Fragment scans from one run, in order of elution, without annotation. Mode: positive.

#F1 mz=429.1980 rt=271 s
strong (>30%): 411.191
medium (5-30%): 412.195
weak (<5%): 383.186 413.189

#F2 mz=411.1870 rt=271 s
strong (>30%): 411.186
medium (5-30%): 191.106 219.071 349.156 365.178 367.165 368.171 393.177 394.183 396.148 397.178
weak (<5%): 191.075 219.106 339.173 353.140 375.169 378.149 396.173

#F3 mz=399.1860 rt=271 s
strong (>30%): 333.103 333.122 339.117 339.139 348.131 348.148 351.118 351.140 381.185
medium (5-30%): 311.088 311.108 318.089 324.104 333.133 349.133 349.149 363.167 381.165

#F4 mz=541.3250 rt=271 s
strong (>30%): 196.101 247.138 247.153 295.157 295.176 346.222
medium (5-30%): 196.090 219.146 219.161 248.137 248.155 261.165 281.146 296.172 296.184 301.196 346.200 346.236

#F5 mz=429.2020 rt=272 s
strong (>30%): 411.190
medium (5-30%): 191.076 191.110 219.070 219.105 349.157 365.177 365.198 367.163 368.163 381.145 383.197 393.166 393.188 396.149 396.172 397.171 412.194

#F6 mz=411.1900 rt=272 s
strong (>30%): 191.072 191.104 219.068 306.128 321.121 334.118 334.134 335.130 337.113 353.153 360.130 360.152 363.127 363.145 365.163 379.163 381.127 381.149

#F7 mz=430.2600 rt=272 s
strong (>30%): 411.175 411.193 412.185
medium (5-30%): 297.689 412.209 413.177 413.210

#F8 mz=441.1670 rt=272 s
strong (>30%): 423.152 424.154
weak (<5%): 351.129 379.147 379.168 395.153 425.155 425.172

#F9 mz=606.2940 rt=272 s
strong (>30%): 136.062 221.120 233.084 251.094
medium (5-30%): 137.065 252.089 252.104
weak (<5%): 137.057 179.108 222.116 222.129 234.083 234.095 247.102

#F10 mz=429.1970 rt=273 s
strong (>30%): 191.070 191.111 219.068 219.104 334.131 379.150 381.139
medium (5-30%): 177.019 191.098 335.127 339.140 349.136 349.155 353.142 363.129 379.169 382.144 396.174

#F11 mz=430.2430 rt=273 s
strong (>30%): 411.188 412.191
medium (5-30%): 413.195
weak (<5%): 384.189

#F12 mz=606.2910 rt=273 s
strong (>30%): 136.062 221.119 233.082 251.094
medium (5-30%): 137.066 234.086 252.099
weak (<5%): 137.057 222.120 222.132 247.104 252.081

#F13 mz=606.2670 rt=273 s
strong (>30%): 136.063 233.084
medium (5-30%): 137.065 221.120 234.088 247.104 251.095
weak (<5%): 222.122 235.087 252.102

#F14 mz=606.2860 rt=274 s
strong (>30%): 136.065 221.123 233.087 251.098
medium (5-30%): 234.090 252.102
weak (<5%): 137.059 137.066 137.073 222.116 222.128 247.092 247.108

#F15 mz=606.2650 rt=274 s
strong (>30%): 136.064 233.086 251.096
medium (5-30%): 137.064 221.122 234.086 247.101
weak (<5%): 193.128 222.125 234.099 252.106

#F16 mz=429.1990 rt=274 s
strong (>30%): 411.187
medium (5-30%): 412.190 429.198
weak (<5%): 383.198 413.187

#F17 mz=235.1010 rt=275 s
strong (>30%): 149.062 163.077 174.070 177.057 191.073 192.081 205.052 219.068 220.075
medium (5-30%): 105.071 117.070 121.070 128.066 145.065 146.075 150.068 175.076 189.093

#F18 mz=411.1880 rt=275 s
strong (>30%): 123.082 191.073 191.112 219.068 306.134 325.110 334.117 334.135 335.134 349.149 353.146 363.134 365.146 379.155 379.167 379.178 381.134 381.155

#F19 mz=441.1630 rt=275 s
strong (>30%): 441.167
medium (5-30%): 423.155
weak (<5%): 423.125 424.148 424.176

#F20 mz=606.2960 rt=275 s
strong (>30%): 136.064 221.121 251.096
medium (5-30%): 137.066 222.126 252.092 252.104
weak (<5%): 233.084 252.083 253.103 265.105 356.163 356.179 356.191 606.293

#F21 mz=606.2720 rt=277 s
strong (>30%): 136.060 233.080
medium (5-30%): 137.061 221.116 234.083 251.077 251.091
weak (<5%): 179.106 193.122 222.119 247.089 247.103 252.093

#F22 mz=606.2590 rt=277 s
strong (>30%): 386.142 606.251
medium (5-30%): 136.060 221.114 251.089 387.144
weak (<5%): 137.065 222.116 252.097 356.176 388.149

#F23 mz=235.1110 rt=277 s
strong (>30%): 220.070
medium (5-30%): 136.059 161.095 174.067 176.075 189.087 191.104 192.065 192.077 207.092 207.106 217.083 221.067 221.080
weak (<5%): 176.086 193.088 219.056 219.069

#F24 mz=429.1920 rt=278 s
strong (>30%): 177.079 177.090 191.067 205.085 219.057 219.067 335.120 351.156 365.139 367.098 367.121 368.117 381.134 382.145
medium (5-30%): 219.049 320.108 335.135 365.119

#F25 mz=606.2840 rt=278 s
strong (>30%): 136.061 221.117 233.080 251.091
medium (5-30%): 137.063 234.082 252.099
weak (<5%): 222.123 247.104 252.082

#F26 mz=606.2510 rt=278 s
strong (>30%): 136.061 233.080 251.090
medium (5-30%): 137.062 221.116 234.085
weak (<5%): 151.072 179.107 193.128 222.120 234.068 247.095 252.089

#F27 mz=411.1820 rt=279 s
strong (>30%): 351.116 353.121 365.134 366.144 380.143 380.165 381.164 393.171 395.172 395.188
medium (5-30%): 325.099 351.101 351.131 353.145 365.116 365.149 378.138 396.192

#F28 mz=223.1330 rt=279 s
strong (>30%): 165.086 165.096
medium (5-30%): 109.064 123.076 123.085 137.093 151.058 151.108 152.076 163.073 163.085 166.096 179.097 179.106 179.114 188.104
weak (<5%): 152.092 163.061

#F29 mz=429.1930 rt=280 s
strong (>30%): 219.071 397.168
medium (5-30%): 177.093 191.071 205.092 219.055 335.138 351.145 351.164 351.177 353.147 369.171 379.154 380.172 382.129 382.151 398.171 411.184

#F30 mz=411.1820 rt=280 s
strong (>30%): 411.183
medium (5-30%): 380.168 381.173 397.154
weak (<5%): 339.158 367.167 369.162 380.138 380.151 380.180 383.195 393.157 395.166 395.184 395.204 396.163 396.197 397.178

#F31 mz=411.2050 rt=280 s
strong (>30%): 395.169 395.193
medium (5-30%): 325.120 339.130 339.168 351.135 353.129 353.150 362.166 365.140 367.161 368.157 380.152 380.178 393.164 393.186 396.174 396.198

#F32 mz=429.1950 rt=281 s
strong (>30%): 397.172 408.711 408.731 408.750 411.158 411.181 411.204 417.718 417.737 417.752 418.249
medium (5-30%): 223.104 397.190 399.722 409.205 409.229 409.247 418.220

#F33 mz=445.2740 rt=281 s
strong (>30%): 445.276
medium (5-30%): 218.120
weak (<5%): 219.118 219.131 251.095 399.278 431.164 431.189

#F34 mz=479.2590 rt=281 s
strong (>30%): 218.121
medium (5-30%): 219.125 479.254
weak (<5%): 120.086 146.065 219.109 393.175

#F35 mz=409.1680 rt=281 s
strong (>30%): 323.097 325.094 325.114 334.122 353.136 367.127 367.167
medium (5-30%): 282.092 323.076 334.105 335.134 339.118 349.148 353.155 365.146 368.134 376.128 409.166

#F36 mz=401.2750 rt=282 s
strong (>30%): 401.275
weak (<5%): 120.081 365.235 365.254

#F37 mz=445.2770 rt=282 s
strong (>30%): 445.276
medium (5-30%): 218.120
weak (<5%): 219.122 399.276 431.193

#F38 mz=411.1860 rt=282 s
strong (>30%): 367.156 368.160 411.182
medium (5-30%): 325.107 334.119 349.148 369.158 393.173
weak (<5%): 326.117 334.135 335.126 339.139 349.126 351.132 353.144 393.152 394.167 394.193

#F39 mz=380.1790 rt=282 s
strong (>30%): 362.153 362.173 363.158 365.255
medium (5-30%): 365.233

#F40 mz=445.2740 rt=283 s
strong (>30%): 218.117
medium (5-30%): 219.119 445.271

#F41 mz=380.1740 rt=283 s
strong (>30%): 362.143 362.165
medium (5-30%): 363.154 363.173 365.233

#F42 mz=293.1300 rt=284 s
strong (>30%): 263.095 271.104 275.115 284.109 284.123
medium (5-30%): 102.033 219.070 233.061 233.075 240.095 242.080 250.090 254.086 262.104 262.117 268.109 271.120 284.136

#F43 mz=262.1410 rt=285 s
strong (>30%): 121.063
medium (5-30%): 105.070 107.049 109.062 115.048 115.055 116.059 123.042 125.058 145.063 149.097 150.055 152.063 152.071 161.056 162.063 176.073 191.092

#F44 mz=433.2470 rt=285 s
strong (>30%): 433.250
medium (5-30%): 223.089 408.714 408.734 409.210 409.234 417.713 417.736 418.235
weak (<5%): 223.102 327.159 327.174 399.712 399.732 409.708 418.206 418.730 418.752

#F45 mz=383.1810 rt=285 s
strong (>30%): 323.114 323.131 324.133 338.157 339.145 339.161 339.174 340.162 383.177
medium (5-30%): 297.121 306.131 311.159 311.175 320.134 321.143 321.157 338.130 338.140

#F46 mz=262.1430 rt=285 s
strong (>30%): 121.064
medium (5-30%): 105.068 107.045 109.065 115.052 116.061 123.043 125.059 145.065 147.044 150.055 152.063 152.072 161.056 162.069 176.068 190.081 191.097

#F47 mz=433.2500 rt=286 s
strong (>30%): 223.097 231.065
medium (5-30%): 146.115 151.077 179.062 179.073 205.077 205.090 391.203 401.176 409.203 409.225
weak (<5%): 249.083 323.137 392.202 392.220 401.144 419.183

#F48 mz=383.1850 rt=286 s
strong (>30%): 323.128
medium (5-30%): 282.116 297.117 306.119 306.132 309.113 324.117 324.139 337.132 337.154 339.164
weak (<5%): 105.071 305.107 308.095 311.171 321.151 338.147 338.162

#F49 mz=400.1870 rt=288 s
strong (>30%): 339.114 340.117 354.135 355.141 356.147 381.158 382.162
medium (5-30%): 322.117 323.115 328.156 337.134 338.136 341.121 348.132 349.132 357.149 363.151 364.151

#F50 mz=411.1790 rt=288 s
strong (>30%): 346.104 349.097 365.112 365.131
medium (5-30%): 318.111 332.087 337.087 346.122 347.111 347.130 349.073 350.087 350.111 351.098 361.130 366.130 379.138 381.126

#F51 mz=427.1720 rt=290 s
strong (>30%): 381.172
medium (5-30%): 327.130 348.124 348.146 363.168 382.166 382.186
weak (<5%): 311.098 327.112 339.122 339.136 349.150 363.148 383.177 383.195

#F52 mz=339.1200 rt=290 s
strong (>30%): 279.099 281.074 295.095 295.112 296.105 309.068 309.085 323.095 324.094 324.112
medium (5-30%): 228.069 228.080 281.090 306.086 309.116 310.069 310.087 323.074

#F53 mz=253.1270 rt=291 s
strong (>30%): 109.102 123.082 137.061 137.098 147.079 150.069 151.074 164.083 165.090 193.089
medium (5-30%): 105.071 119.089 122.067 122.076 137.087 178.062 191.063 191.076

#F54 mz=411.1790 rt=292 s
strong (>30%): 339.161

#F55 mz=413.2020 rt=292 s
strong (>30%): 413.202
medium (5-30%): 395.191 396.194
weak (<5%): 397.197

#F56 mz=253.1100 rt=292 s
strong (>30%): 119.085 122.073 123.081 137.060 137.096 165.092 193.084
medium (5-30%): 109.103 121.064 135.044 147.081 150.065 150.074 151.070 151.081 164.077 191.073 193.096

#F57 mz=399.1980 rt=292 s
strong (>30%): 339.125
medium (5-30%): 105.068 155.086 230.081 270.074 313.114 321.120 322.106 322.122 325.096 325.114 336.133 340.111 340.135 348.125 348.147 351.119 355.159

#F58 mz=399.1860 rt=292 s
strong (>30%): 399.181
weak (<5%): 267.175 269.194 358.043 368.152 368.174 381.235

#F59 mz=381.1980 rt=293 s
strong (>30%): 311.087 318.086 333.112 348.133 351.122
medium (5-30%): 278.094 308.104 309.074 323.092 323.117 324.104 333.095 334.107 339.119 349.136 352.119 352.134 363.156

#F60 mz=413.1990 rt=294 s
strong (>30%): 347.129 353.139 362.153 365.139 395.187
medium (5-30%): 325.108 325.121 332.096 332.112 333.107 338.103 338.118 339.127 354.143 363.155 366.135 366.156 377.176

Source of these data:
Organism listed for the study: Fungi
Instrument: Xevo G2-S QTof
Medium: solid medium
Extract: ethyl acetate (100%), C18 solid phase extraction
Material: fungal culture extract
Method: Xevo G2-S QTof, reverse phase C18, ESI positive
Project: Fungi from Brazilian Amazon
